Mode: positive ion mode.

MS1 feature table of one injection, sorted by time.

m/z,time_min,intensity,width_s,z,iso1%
993.121,6.28,1.6e4,2,1,40
505.276,6.28,1.2e4,2,2,51
494.520,6.28,1.0e4,2,-,-
988.069,6.28,9.4e3,2,-,-
465.282,6.28,8.7e3,3,-,-
540.315,6.28,8.5e3,4,-,-
342.513,6.28,6.0e3,2,3,55
586.308,6.28,6.0e3,4,-,-
506.275,6.28,5.9e3,3,-,-
486.297,6.29,3.9e4,3,2,69
752.941,6.29,1.7e4,2,1,42
482.738,6.29,1.6e4,5,2,41
463.764,6.29,1.3e4,3,2,39
760.929,6.29,9.8e3,2,2,76
792.426,6.29,9.3e3,3,1,33
148.531,6.29,8.8e3,5,-,-
564.314,6.29,2.3e4,6,-,-
971.593,6.29,1.8e4,3,1,55
981.628,6.29,9.9e3,2,2,132
289.679,6.29,8.7e3,2,-,-
660.489,6.29,8.7e3,1,-,-
837.842,6.29,8.5e3,2,3,129
990.614,6.29,7.5e3,2,-,-
647.434,6.29,7.4e3,7,-,-
503.281,6.30,2.6e4,3,-,-
177.956,6.30,2.2e4,7,-,-
990.121,6.30,1.3e4,3,-,-
291.617,6.30,9.9e3,4,2,27
685.388,6.30,9.5e3,3,1,41
796.976,6.30,8.7e3,3,-,-
992.395,6.31,3.8e4,2,-,-
444.368,6.31,3.4e4,3,1,25
269.643,6.31,3.1e4,5,2,27
926.518,6.31,1.3e4,3,1,45
685.396,6.31,1.0e4,3,1,38
159.946,6.31,9.8e3,5,-,-
641.362,6.31,9.3e3,3,1,63
314.027,6.31,7.3e3,5,-,-
599.690,6.31,4.4e4,2,-,-
267.943,6.31,4.2e4,4,-,-
763.258,6.31,3.8e4,3,2,81
499.580,6.31,3.4e4,3,-,-
525.300,6.31,3.2e4,3,2,35
517.312,6.31,2.9e4,4,2,36
258.640,6.31,2.4e4,3,-,-
289.177,6.31,2.3e4,6,-,-
518.736,6.31,1.9e4,5,-,-
516.047,6.31,1.7e4,3,-,-
478.554,6.31,1.7e4,3,-,-
500.985,6.31,1.6e4,3,-,-
485.775,6.31,1.5e4,3,-,-
507.552,6.31,1.5e4,3,-,-
260.658,6.31,1.1e4,4,2,20
805.465,6.31,1.1e4,3,2,96
997.675,6.31,1.0e4,4,-,-
730.400,6.31,9.4e3,4,2,72
681.420,6.31,8.1e3,3,3,98
516.644,6.31,6.7e3,3,3,69
770.953,6.31,6.3e3,3,-,-
763.615,6.31,6.2e3,2,-,-
258.643,6.32,2.7e4,3,-,-
771.958,6.32,2.4e4,3,2,77
522.797,6.32,1.8e4,3,1,39
521.637,6.32,1.6e4,3,3,65
297.147,6.32,1.4e4,5,2,34
268.318,6.32,1.3e4,4,-,-
336.219,6.32,9.0e3,5,-,-
275.637,6.32,8.8e3,3,-,-
296.054,6.32,7.1e3,4,-,-
200.972,6.32,6.2e3,5,-,-
275.134,6.32,5.6e3,3,-,-
535.296,6.32,3.2e4,6,1,39
351.201,6.32,1.7e4,4,3,64
374.188,6.32,1.5e4,6,2,38
342.335,6.32,1.4e4,5,1,24
603.413,6.32,7.4e3,5,-,-
136.930,6.32,6.8e3,6,-,-
774.457,6.32,6.6e3,4,2,61
534.789,6.33,1.4e4,5,1,36
543.274,6.33,1.0e4,4,2,54
289.675,6.33,9.3e3,4,2,57
140.543,6.33,8.0e3,5,-,-
298.144,6.33,6.3e3,5,-,-
565.785,6.33,1.3e4,5,-,-
768.008,6.33,8.5e3,3,2,96
565.317,6.33,8.3e3,5,-,-
566.303,6.33,6.9e3,2,-,-
374.687,6.33,6.3e3,4,-,-
765.980,6.34,2.8e4,5,2,95
277.665,6.34,1.4e4,7,2,34
557.797,6.34,1.4e4,6,2,46
797.472,6.34,1.3e4,4,2,80
564.771,6.34,5.8e3,5,-,-
597.282,6.34,3.6e4,7,-,-
598.276,6.34,1.2e4,4,1,21
788.987,6.34,1.0e4,3,2,87
559.383,6.34,1.0e4,5,-,-
521.331,6.34,9.2e3,4,-,-
520.834,6.34,8.6e3,3,-,-
553.795,6.34,8.4e3,4,2,60
557.290,6.34,7.6e3,5,-,-
539.304,6.34,7.2e3,2,2,61
778.991,6.34,6.8e3,2,2,135
424.340,6.34,6.0e3,3,-,-
332.329,6.35,2.4e4,3,-,-
301.635,6.35,1.8e4,7,2,45
272.669,6.35,1.5e4,3,1,30
810.485,6.35,7.1e3,2,2,61
586.301,6.35,6.9e3,4,1,28
435.298,6.35,6.8e3,2,-,-
400.546,6.35,2.5e4,3,-,-
318.117,6.35,9.4e3,4,-,-
318.615,6.35,8.9e3,6,-,-
778.984,6.35,8.8e3,3,2,105
365.201,6.35,8.7e3,3,3,57
602.273,6.35,8.2e3,7,-,-
299.167,6.35,7.3e3,4,-,-
604.438,6.35,6.4e3,5,-,-
553.312,6.36,5.8e3,4,-,-
471.330,6.36,2.8e4,4,-,-
603.298,6.36,1.9e4,3,-,-
555.290,6.36,1.4e4,5,1,25
595.278,6.36,1.1e4,4,1,36
306.127,6.36,1.0e4,4,2,27
560.408,6.37,1.1e4,3,-,-
612.345,6.37,7.6e3,4,1,33
509.289,6.37,6.2e3,3,1,30
427.303,6.37,3.5e4,4,-,-
516.387,6.37,1.8e4,3,1,25
570.341,6.37,1.4e4,3,1,27
611.250,6.37,1.0e4,5,-,-
271.151,6.37,1.0e4,3,-,-
437.199,6.37,5.8e3,4,-,-
365.135,6.37,5.6e3,3,-,-
472.360,6.38,3.4e4,4,1,26
428.335,6.38,3.1e4,3,1,21
383.279,6.38,2.5e4,4,-,-
465.258,6.38,5.9e3,4,-,-
90.506,6.38,1.6e4,6,-,-
91.504,6.38,7.3e3,6,-,-
156.041,6.38,6.0e3,7,-,-
371.263,6.38,5.7e3,4,2,45
214.917,6.39,2.1e4,4,-,-
84.959,6.39,2.0e4,5,-,-
142.976,6.39,1.9e4,5,-,-
384.306,6.39,1.3e4,4,1,26
110.007,6.39,1.1e4,5,-,-
130.965,6.39,8.2e3,7,-,-
61.007,6.39,7.1e3,6,-,-
214.090,6.39,3.8e4,6,1,12
97.990,6.39,2.5e4,6,-,-
507.299,6.39,1.7e4,3,-,-
317.207,6.39,1.2e4,4,-,-
435.285,6.39,7.3e3,3,-,-
303.229,6.39,7.2e3,4,1,20
371.269,6.39,5.8e3,6,2,45
124.086,6.40,2.9e4,6,-,-
81.520,6.40,1.9e4,6,-,-
473.264,6.40,1.2e4,3,1,21
337.274,6.40,1.2e4,4,1,22
140.998,6.40,1.1e4,6,-,-
143.995,6.40,1.0e4,5,-,-
123.039,6.40,8.5e3,6,-,-
167.011,6.40,7.9e3,4,-,-
115.962,6.40,7.2e3,7,-,-
547.234,6.40,6.9e3,3,-,-
399.770,6.40,6.0e3,6,-,-
158.025,6.40,2.4e4,7,-,-
112.978,6.40,8.1e3,6,-,-
626.379,6.40,8.0e3,3,-,-
284.330,6.41,1.4e4,3,-,-
470.383,6.42,1.6e4,4,-,-
507.801,6.42,7.5e3,3,-,-
808.581,6.42,5.9e3,4,1,39
301.607,6.42,1.1e4,3,-,-
725.550,6.42,7.0e3,3,1,42
629.313,6.43,1.8e4,3,1,28
586.241,6.43,5.8e3,3,-,-
457.204,6.43,3.2e4,2,1,21
498.230,6.43,2.4e4,3,-,-
252.643,6.43,6.7e3,4,-,-
510.768,6.43,6.1e3,2,-,-
251.642,6.44,3.5e4,3,2,40
959.605,6.44,2.4e4,3,-,-
518.762,6.44,1.5e4,3,-,-
481.926,6.44,1.5e4,2,-,-
536.228,6.44,1.4e4,3,1,31
502.517,6.44,9.7e3,2,-,-
779.441,6.44,9.6e3,4,-,-
462.517,6.44,8.9e3,2,-,-
510.355,6.44,8.5e3,3,1,25
372.346,6.44,7.5e3,3,1,26
308.294,6.44,3.3e4,3,1,21
778.929,6.44,1.2e4,3,1,39
531.290,6.44,1.0e4,2,2,37
419.252,6.44,1.0e4,4,-,-
539.780,6.44,9.0e3,3,2,38
982.577,6.44,6.5e3,2,-,-
512.315,6.45,2.8e4,3,2,68
561.312,6.45,2.0e4,8,-,-
